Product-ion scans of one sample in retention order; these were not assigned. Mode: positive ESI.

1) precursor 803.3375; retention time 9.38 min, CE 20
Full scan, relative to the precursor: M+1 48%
#ProductMz|RelativeIntensity
130.0869|225
132.1022|239
150.0597|999
209.0922|168
332.1426|249
475.1744|149

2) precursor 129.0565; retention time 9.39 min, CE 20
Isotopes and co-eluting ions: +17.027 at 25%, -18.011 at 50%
#ProductMz|RelativeIntensity
69.0700|53
84.0809|610
85.0841|27
86.0965|999

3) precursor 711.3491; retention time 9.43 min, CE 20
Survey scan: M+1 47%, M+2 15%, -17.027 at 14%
#ProductMz|RelativeIntensity
711.3507|999

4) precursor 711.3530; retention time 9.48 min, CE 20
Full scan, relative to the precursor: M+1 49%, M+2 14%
#ProductMz|RelativeIntensity
709.3355|14
711.3517|999

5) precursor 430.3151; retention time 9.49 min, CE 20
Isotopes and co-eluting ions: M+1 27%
#ProductMz|RelativeIntensity
85.0284|240
118.0864|44
133.0988|36
223.2039|27
225.0894|20
269.2109|37
287.2236|66
325.2387|35
353.2353|29
428.3020|185
428.3682|35
430.3173|999

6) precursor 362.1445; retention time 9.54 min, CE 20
#ProductMz|RelativeIntensity
119.0495|25
123.0446|59
136.0765|430
137.0797|35
147.0448|40
165.0553|430
166.0587|38
182.0818|999
183.0852|98

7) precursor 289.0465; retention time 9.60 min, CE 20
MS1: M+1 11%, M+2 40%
#ProductMz|RelativeIntensity
85.0288|999
87.0440|455
88.0758|880
106.0868|565
193.9995|949
203.9944|306
270.2426|323
274.2381|908
289.0466|808

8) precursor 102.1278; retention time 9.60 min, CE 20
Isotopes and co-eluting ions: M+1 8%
#ProductMz|RelativeIntensity
74.0951|98
102.1278|999

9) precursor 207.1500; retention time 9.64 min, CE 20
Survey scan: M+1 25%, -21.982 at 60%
#ProductMz|RelativeIntensity
85.0283|999
86.0307|462
118.0660|596
132.0803|500
144.0811|412
146.0610|885
188.0714|617

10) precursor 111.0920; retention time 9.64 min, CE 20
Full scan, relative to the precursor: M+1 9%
#ProductMz|RelativeIntensity
95.0601|999
111.0921|773

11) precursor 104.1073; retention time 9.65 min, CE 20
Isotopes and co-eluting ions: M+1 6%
#ProductMz|RelativeIntensity
104.1075|999

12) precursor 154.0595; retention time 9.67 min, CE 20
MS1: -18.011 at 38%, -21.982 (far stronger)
#ProductMz|RelativeIntensity
136.0490|999

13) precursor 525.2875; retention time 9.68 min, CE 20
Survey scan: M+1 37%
#ProductMz|RelativeIntensity
132.0778|999
263.1456|877

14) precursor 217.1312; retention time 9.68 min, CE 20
#ProductMz|RelativeIntensity
104.1074|999
217.1303|147

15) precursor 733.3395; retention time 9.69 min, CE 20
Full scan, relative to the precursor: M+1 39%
#ProductMz|RelativeIntensity
184.0735|408
733.3339|999

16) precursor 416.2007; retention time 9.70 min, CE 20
#ProductMz|RelativeIntensity
154.0590|999

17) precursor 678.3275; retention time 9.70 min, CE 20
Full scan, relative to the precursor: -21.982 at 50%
#ProductMz|RelativeIntensity
285.1292|999

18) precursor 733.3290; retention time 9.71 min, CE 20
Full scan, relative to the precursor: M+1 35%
#ProductMz|RelativeIntensity
733.3372|999

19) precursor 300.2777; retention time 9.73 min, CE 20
#ProductMz|RelativeIntensity
132.0772|999
298.3457|563
300.2790|542

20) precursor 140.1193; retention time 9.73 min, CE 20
#ProductMz|RelativeIntensity
95.0612|999
140.1183|233

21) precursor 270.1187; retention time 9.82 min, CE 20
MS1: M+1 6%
#ProductMz|RelativeIntensity
90.0550|999
91.0586|33

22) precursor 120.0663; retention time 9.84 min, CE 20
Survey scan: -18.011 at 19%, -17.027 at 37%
#ProductMz|RelativeIntensity
118.0876|999

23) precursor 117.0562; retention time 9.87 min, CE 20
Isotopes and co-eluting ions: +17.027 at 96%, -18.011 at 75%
#ProductMz|RelativeIntensity
70.0651|999
74.0604|356

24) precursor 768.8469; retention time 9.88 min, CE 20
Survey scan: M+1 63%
#ProductMz|RelativeIntensity
768.8561|999

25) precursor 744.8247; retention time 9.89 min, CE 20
#ProductMz|RelativeIntensity
744.3275|979
744.8211|999
745.3231|563

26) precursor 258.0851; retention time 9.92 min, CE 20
#ProductMz|RelativeIntensity
81.0451|241
90.0554|256
127.0511|999

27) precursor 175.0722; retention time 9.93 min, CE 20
#ProductMz|RelativeIntensity
70.0648|334
85.0288|323
97.0282|460
115.0388|429
116.0708|273
118.0875|999
175.0720|382

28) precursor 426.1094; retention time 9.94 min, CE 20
#ProductMz|RelativeIntensity
90.0552|999

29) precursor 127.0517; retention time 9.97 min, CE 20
#ProductMz|RelativeIntensity
81.0448|287
83.0604|999

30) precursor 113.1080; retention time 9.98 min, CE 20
#ProductMz|RelativeIntensity
70.0649|524
113.1079|999

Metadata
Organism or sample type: Homo sapiens
Acquired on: Bruker Impact II QqTOF
Study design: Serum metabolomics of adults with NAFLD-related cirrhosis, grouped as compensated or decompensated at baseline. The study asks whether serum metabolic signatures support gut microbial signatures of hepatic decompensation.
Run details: material: serum; method: HILIC; SeQuant ZIC-pHILIC Column; Bruker Impact II QqTOF; clinical group: decompensated NAFLD-related cirrhosis; chromatography: HILIC; SeQuant ZIC-pHILIC Column
Title: Cirrhosis-related metabolomics study
Accession: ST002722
